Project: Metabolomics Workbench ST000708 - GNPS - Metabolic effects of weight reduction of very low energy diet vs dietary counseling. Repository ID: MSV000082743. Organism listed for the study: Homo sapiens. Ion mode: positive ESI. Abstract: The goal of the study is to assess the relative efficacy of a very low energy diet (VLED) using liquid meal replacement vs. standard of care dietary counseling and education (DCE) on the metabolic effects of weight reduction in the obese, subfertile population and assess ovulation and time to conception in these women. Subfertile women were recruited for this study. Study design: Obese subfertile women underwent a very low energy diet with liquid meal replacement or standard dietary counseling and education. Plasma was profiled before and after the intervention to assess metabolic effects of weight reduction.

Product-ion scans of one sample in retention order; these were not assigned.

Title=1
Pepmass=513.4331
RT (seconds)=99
89.0607 <19>
90.0639 <4>
133.0860 <31>
134.0892 <9>
177.1114 <15>
178.1146 <8>
221.1395 <4>
283.1725 <6>
284.1810 <4>
310.1836 <3>
327.2000 <82>
328.2040 <100>
496.3896 <37>
511.7777 <4>

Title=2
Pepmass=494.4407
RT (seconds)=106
88.1131 <66>
183.0426 <8>
229.0104 <23>
379.1071 <11>
379.1195 <17>
435.1655 <32>
435.1956 <4>
437.1631 <16>
477.1882 <8>
477.2264 <34>
477.3066 <17>
494.4336 <100>

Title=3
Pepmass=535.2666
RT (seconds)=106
59.0627 <20>
256.9623 <3>
256.9763 <2>
414.8992 <1>
414.9362 <4>
414.9572 <10>
415.1350 <1>
435.1756 <1>
474.9601 <1>
518.1916 <2>
518.2535 <5>
535.2706 <100>

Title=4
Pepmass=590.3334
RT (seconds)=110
100.1122 <7>
165.0282 <4>
183.0405 <9>
229.0014 <23>
379.1058 <10>
435.1663 <100>
473.2655 <7>
474.1107 <3>
491.2303 <32>
493.4032 <8>
510.4339 <10>
530.1201 <3>
532.3270 <4>
590.3311 <70>

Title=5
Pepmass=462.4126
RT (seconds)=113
100.1120 <34>
147.0661 <18>
281.1714 <24>
282.1834 <44>
324.9870 <25>
341.0153 <100>
342.2177 <16>
402.1864 <14>
402.2606 <20>
429.0814 <39>
429.1035 <38>
445.1223 <87>
445.2308 <29>
462.4151 <64>

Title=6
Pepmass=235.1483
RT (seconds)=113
57.0725 <11>
58.0660 <3>
86.0976 <61>
113.9501 <3>
152.0644 <4>
179.1041 <24>
179.1182 <4>
193.0691 <4>
205.0988 <38>
205.1214 <3>
218.1188 <6>
219.1195 <23>
220.1245 <100>
235.1458 <49>

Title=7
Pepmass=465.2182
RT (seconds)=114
119.0837 <5>
119.0906 <7>
167.0577 <5>
220.1214 <31>
223.1445 <7>
225.0667 <16>
235.1482 <100>
237.1611 <38>
281.1134 <8>
313.1325 <19>
331.1401 <25>
331.1542 <17>
435.2843 <5>
448.1389 <7>

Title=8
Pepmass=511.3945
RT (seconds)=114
86.0979 <4>
104.1080 <21>
105.1114 <6>
125.0000 <7>
184.0727 <100>
185.0760 <31>
328.2931 <5>
434.2714 <3>
493.3477 <55>
509.7305 <4>

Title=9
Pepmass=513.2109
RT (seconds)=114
104.1031 <2>
184.0740 <5>
186.0836 <3>
393.1891 <3>
455.7013 <2>
457.1510 <100>
495.3494 <8>
513.2140 <29>

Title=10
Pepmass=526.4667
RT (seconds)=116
89.0610 <12>
133.0859 <23>
177.1107 <11>
221.1381 <3>
239.1474 <3>
283.1741 <3>
327.2000 <100>
509.4027 <19>
524.7590 <2>

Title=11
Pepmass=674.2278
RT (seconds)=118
555.1533 <2>
555.2000 <2>
557.1541 <2>
614.1789 <100>
614.3316 <11>
616.1722 <87>
674.2252 <17>

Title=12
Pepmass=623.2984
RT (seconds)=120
104.1071 <8>
210.9794 <1>
240.1010 <1>
251.9537 <2>
297.0382 <2>
327.2879 <1>
448.1773 <3>
492.3437 <9>
504.1833 <1>
504.2182 <2>
507.2515 <19>
563.2738 <30>
593.2445 <1>
623.2955 <100>

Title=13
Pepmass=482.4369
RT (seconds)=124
89.0611 <14>
133.0859 <21>
177.1121 <12>
195.1222 <3>
239.1489 <4>
283.1748 <100>
465.3765 <31>

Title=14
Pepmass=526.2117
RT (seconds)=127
89.0599 <4>
133.0872 <8>
177.1119 <4>
223.0523 <13>
327.2016 <32>
335.1775 <2>
397.0583 <10>
453.1230 <36>
509.1842 <100>
509.4030 <14>
526.2126 <14>

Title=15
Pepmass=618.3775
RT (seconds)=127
88.1134 <26>
531.2722 <1>
559.1672 <1>
616.4083 <1>
618.3773 <100>

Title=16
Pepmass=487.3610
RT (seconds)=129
149.0354 <2>
151.0455 <1>
151.0552 <1>
217.1004 <10>
235.1114 <15>
281.0621 <4>
281.0732 <10>
427.2174 <4>
443.2307 <3>
444.2594 <1>
487.3634 <100>

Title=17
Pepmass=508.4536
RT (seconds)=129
88.1141 <15>
147.0170 <5>
321.0234 <6>
322.0311 <20>
323.0333 <17>
377.0852 <12>
378.0941 <29>
379.0954 <49>
379.1496 <4>
434.1630 <10>
435.1593 <48>
491.2180 <100>
491.3088 <5>
508.4579 <31>

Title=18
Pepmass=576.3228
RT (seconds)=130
88.1131 <17>
119.0850 <11>
133.0645 <3>
235.1494 <1>
243.1015 <1>
263.1273 <5>
307.1160 <1>
397.2026 <5>
411.1822 <2>
412.1778 <1>
456.1595 <1>
531.2753 <27>
574.4947 <1>
576.3250 <100>

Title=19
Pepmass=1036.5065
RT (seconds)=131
119.0856 <4>
307.1164 <3>
397.1989 <7>
531.2726 <100>
548.2975 <37>
1036.5038 <39>

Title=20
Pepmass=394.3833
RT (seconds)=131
89.0602 <18>
133.0854 <18>
151.0947 <4>
177.1113 <7>
195.1219 <100>
377.3256 <74>

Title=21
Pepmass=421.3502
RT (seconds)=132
239.1450 <8>
239.1562 <14>
256.9960 <17>
257.0136 <5>
301.1967 <8>
314.0101 <6>
338.2094 <14>
361.0412 <4>
361.2201 <100>
361.2548 <21>
377.2326 <6>
386.3548 <5>
403.2930 <5>
404.3127 <6>

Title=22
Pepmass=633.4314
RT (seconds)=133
102.1282 <14>
103.1320 <4>
377.1925 <5>
534.2806 <2>
557.1694 <2>
573.4141 <100>
616.1754 <38>

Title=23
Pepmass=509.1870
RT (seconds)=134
147.1179 <6>
161.1294 <2>
223.0469 <7>
271.2139 <3>
321.0255 <20>
453.1529 <3>
492.2171 <7>
492.2318 <11>
492.2561 <4>
509.1852 <100>

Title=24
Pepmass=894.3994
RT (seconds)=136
521.1413 <6>
594.1655 <11>
638.1572 <88>
656.1671 <4>
894.3961 <100>

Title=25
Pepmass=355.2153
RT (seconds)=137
295.1940 <100>
355.2171 <11>

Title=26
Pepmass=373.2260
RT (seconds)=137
59.0656 <7>
95.0838 <3>
109.0991 <6>
133.0672 <3>
271.9445 <23>
290.1221 <10>
295.1958 <100>
355.2174 <75>

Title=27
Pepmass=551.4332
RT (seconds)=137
119.0863 <11>
133.0658 <5>
238.1598 <3>
295.1946 <100>
313.1903 <2>
431.1347 <3>
431.1808 <3>
491.2254 <5>
534.2792 <7>
534.3048 <17>
551.4302 <46>

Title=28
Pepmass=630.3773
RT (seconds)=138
100.1121 <6>
119.0844 <7>
263.1265 <2>
268.2979 <6>
411.1681 <2>
411.2011 <3>
415.2377 <2>
416.2495 <5>
417.2635 <6>
516.2763 <4>
518.2687 <9>
531.2683 <22>
613.4819 <3>
630.3747 <100>

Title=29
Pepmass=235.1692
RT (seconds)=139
57.0723 <3>
58.0664 <2>
86.0967 <11>
113.9535 <1>
123.0391 <1>
179.1056 <11>
205.1013 <2>
206.0889 <2>
217.1069 <2>
218.1042 <2>
235.1705 <100>

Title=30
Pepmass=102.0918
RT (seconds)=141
60.0477 <100>
60.0854 <8>
102.0934 <64>

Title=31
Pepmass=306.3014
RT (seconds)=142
57.0731 <8>
85.1030 <3>
88.1143 <5>
89.0618 <40>
107.0703 <100>
171.1367 <4>
203.1472 <3>
219.1832 <10>
264.1537 <3>
264.9973 <5>
271.1919 <7>
289.1706 <3>
289.2729 <82>
306.2994 <63>

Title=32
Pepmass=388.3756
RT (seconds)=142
55.0575 <7>
100.1130 <42>
101.0597 <13>
111.0471 <22>
129.0531 <59>
147.0651 <15>
241.1776 <11>
259.1783 <9>
259.1950 <8>
328.0851 <12>
353.2855 <8>
371.1107 <5>
371.3121 <100>
388.3763 <45>

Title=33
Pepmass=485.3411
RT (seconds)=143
172.9704 <5>
172.9809 <5>
213.1735 <15>
215.0188 <5>
215.1419 <9>
223.0513 <36>
241.0621 <9>
271.2075 <8>
279.1131 <13>
327.2139 <11>
335.1660 <4>
365.0065 <16>
429.1539 <100>
468.3192 <10>

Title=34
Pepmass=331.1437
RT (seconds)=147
91.0545 <13>
92.0577 <8>
98.9846 <30>
149.0228 <14>
150.0230 <15>
174.9940 <13>
205.0956 <22>
220.1246 <98>
235.1478 <97>
236.1340 <8>
237.1622 <8>
252.9965 <15>
314.1488 <16>
331.1469 <100>

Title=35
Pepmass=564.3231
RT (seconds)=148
220.1232 <25>
235.1485 <67>
281.1109 <14>
331.1445 <100>
448.2587 <12>
465.2112 <16>
479.2025 <26>
479.2294 <10>
504.2269 <10>
504.2967 <9>
520.1917 <8>
546.1644 <9>
547.3165 <67>
564.3232 <82>

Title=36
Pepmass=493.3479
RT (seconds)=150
89.0612 <17>
124.9985 <20>
251.0520 <15>
345.1368 <11>
364.1596 <15>
389.1432 <15>
406.2370 <27>
420.2328 <41>
433.1466 <18>
476.3014 <46>
476.3203 <16>
476.3419 <17>
484.8320 <100>
493.3425 <96>

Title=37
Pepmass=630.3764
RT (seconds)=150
100.1146 <10>
119.0864 <14>
133.0637 <7>
235.1512 <1>
263.1096 <3>
263.1291 <2>
397.1849 <8>
397.2014 <23>
518.2546 <3>
531.2682 <51>
630.3744 <100>

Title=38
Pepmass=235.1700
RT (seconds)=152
57.0710 <6>
86.0977 <15>
98.9770 <1>
101.0597 <1>
157.0128 <1>
174.0886 <1>
179.1048 <16>
193.0964 <1>
205.1013 <3>
218.1124 <6>
219.1193 <3>
219.1391 <1>
220.1209 <11>
235.1701 <100>

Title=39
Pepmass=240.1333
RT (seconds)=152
84.0857 <2>
85.0408 <23>
103.0415 <3>
127.0873 <54>
128.0484 <3>
139.0493 <1>
149.0242 <10>
177.0613 <4>
180.9799 <9>
198.0914 <10>
198.1202 <4>
198.1589 <5>
223.0980 <4>
240.1313 <100>

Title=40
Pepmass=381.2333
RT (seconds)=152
98.9784 <5>
172.9417 <20>
200.9751 <5>
214.9969 <5>
216.9289 <4>
240.9984 <8>
260.9599 <36>
297.1646 <3>
321.2119 <100>

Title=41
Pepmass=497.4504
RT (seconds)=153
89.0617 <28>
90.0646 <11>
133.0863 <29>
134.0871 <7>
177.1127 <32>
178.1214 <12>
195.1209 <5>
283.1752 <100>
284.1779 <99>
437.2256 <5>
437.2574 <6>
479.3866 <5>
480.3987 <86>
495.8477 <16>

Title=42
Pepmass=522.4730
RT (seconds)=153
88.1121 <59>
89.0245 <2>
292.2375 <3>
377.0931 <13>
435.1680 <4>
505.2313 <19>
522.4666 <100>

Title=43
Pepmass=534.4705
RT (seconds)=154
100.1132 <31>
119.0859 <21>
120.0871 <26>
134.0694 <7>
397.0531 <3>
534.4706 <100>

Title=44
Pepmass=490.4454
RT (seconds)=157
55.0590 <3>
100.1126 <41>
296.2016 <5>
309.2123 <24>
310.2127 <33>
310.2268 <5>
310.2455 <10>
369.2209 <1>
369.2589 <1>
370.2286 <34>
370.2829 <4>
430.2638 <7>
430.2858 <9>
490.4456 <100>

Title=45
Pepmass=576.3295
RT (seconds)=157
119.0856 <30>
133.0632 <5>
235.1469 <3>
263.1289 <11>
307.1130 <3>
397.1990 <10>
411.1823 <6>
531.2744 <100>
576.3297 <72>

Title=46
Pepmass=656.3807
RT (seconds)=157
526.1813 <4>
527.1833 <7>
582.2431 <9>
583.2465 <34>
638.3093 <3>
639.3087 <100>

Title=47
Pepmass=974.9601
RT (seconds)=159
581.2363 <13>
637.3007 <100>
638.3045 <16>
639.3039 <5>
640.3157 <4>
654.3251 <10>
654.3472 <7>
655.3264 <4>
656.3542 <2>
659.2842 <66>
660.2836 <7>
966.4257 <3>
974.9539 <50>

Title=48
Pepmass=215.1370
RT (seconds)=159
69.9609 <13>
71.9403 <7>
98.9751 <2>
112.9216 <3>
113.9504 <100>
131.0828 <19>
131.9629 <12>
154.9358 <6>
154.9787 <76>
173.1267 <19>
180.0714 <5>

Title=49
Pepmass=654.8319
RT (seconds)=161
337.0206 <4>
393.0849 <3>
469.1158 <2>
525.1764 <10>
526.1799 <8>
581.2404 <34>
582.2441 <35>
637.3016 <64>
638.3051 <100>

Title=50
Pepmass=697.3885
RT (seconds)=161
337.0226 <2>
393.0819 <3>
525.1770 <10>
581.2391 <39>
637.3016 <100>

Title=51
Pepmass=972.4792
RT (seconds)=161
525.1748 <2>
581.2391 <15>
637.3012 <100>
638.3060 <11>
654.3278 <27>
655.3328 <3>
972.4719 <16>

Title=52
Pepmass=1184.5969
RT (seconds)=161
119.0855 <3>
263.1270 <2>
307.1166 <2>
397.1973 <5>
411.1861 <2>
531.2690 <100>
548.2932 <11>
637.3002 <8>
654.3270 <3>
1184.5858 <57>

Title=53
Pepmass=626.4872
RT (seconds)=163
283.2622 <63>
327.2824 <2>
609.2715 <5>
609.4560 <20>
626.4805 <100>

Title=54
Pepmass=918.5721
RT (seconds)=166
282.2678 <3>
525.1678 <7>
581.2322 <15>
581.2477 <18>
637.3014 <100>
789.6345 <6>
918.5821 <67>

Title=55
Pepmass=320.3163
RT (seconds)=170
85.1035 <6>
89.0600 <45>
98.9757 <7>
102.1245 <3>
107.0712 <100>
107.1068 <4>
123.0802 <3>
159.0007 <5>
159.0248 <3>
200.0613 <21>
239.1493 <4>
302.0849 <9>
303.2869 <94>
320.3159 <60>

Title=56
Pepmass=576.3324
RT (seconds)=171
119.0859 <33>
133.0652 <8>
235.1499 <3>
263.1267 <10>
307.1128 <3>
397.1962 <13>
411.1700 <2>
411.1942 <6>
531.2724 <100>
576.3326 <56>

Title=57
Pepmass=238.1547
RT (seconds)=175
84.0817 <55>
85.0406 <39>
88.1123 <16>
112.0525 <46>
127.0917 <16>
137.9025 <15>
154.0631 <27>
154.1068 <42>
159.0319 <16>
175.1480 <17>
196.1095 <64>
196.1415 <66>
221.1570 <60>
238.1537 <100>

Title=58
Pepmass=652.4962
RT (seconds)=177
177.1132 <3>
309.2777 <62>
523.1487 <1>
560.4226 <2>
579.2220 <2>
579.2509 <1>
635.2824 <12>
635.3079 <2>
635.3320 <3>
635.3657 <8>
635.4016 <2>
635.4818 <21>
650.4177 <4>
652.4965 <100>

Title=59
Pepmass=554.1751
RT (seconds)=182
73.0488 <2>
207.0322 <13>
223.0627 <24>
266.9981 <23>
281.0495 <25>
297.0813 <5>
341.0134 <3>
355.0687 <74>
371.0993 <100>
420.1830 <4>
445.1169 <3>
519.1331 <5>
537.1458 <6>
554.1740 <23>

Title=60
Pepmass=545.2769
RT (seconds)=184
165.0310 <4>
183.0415 <17>
229.0016 <35>
379.1088 <12>
417.1702 <3>
435.1696 <100>
545.2776 <39>
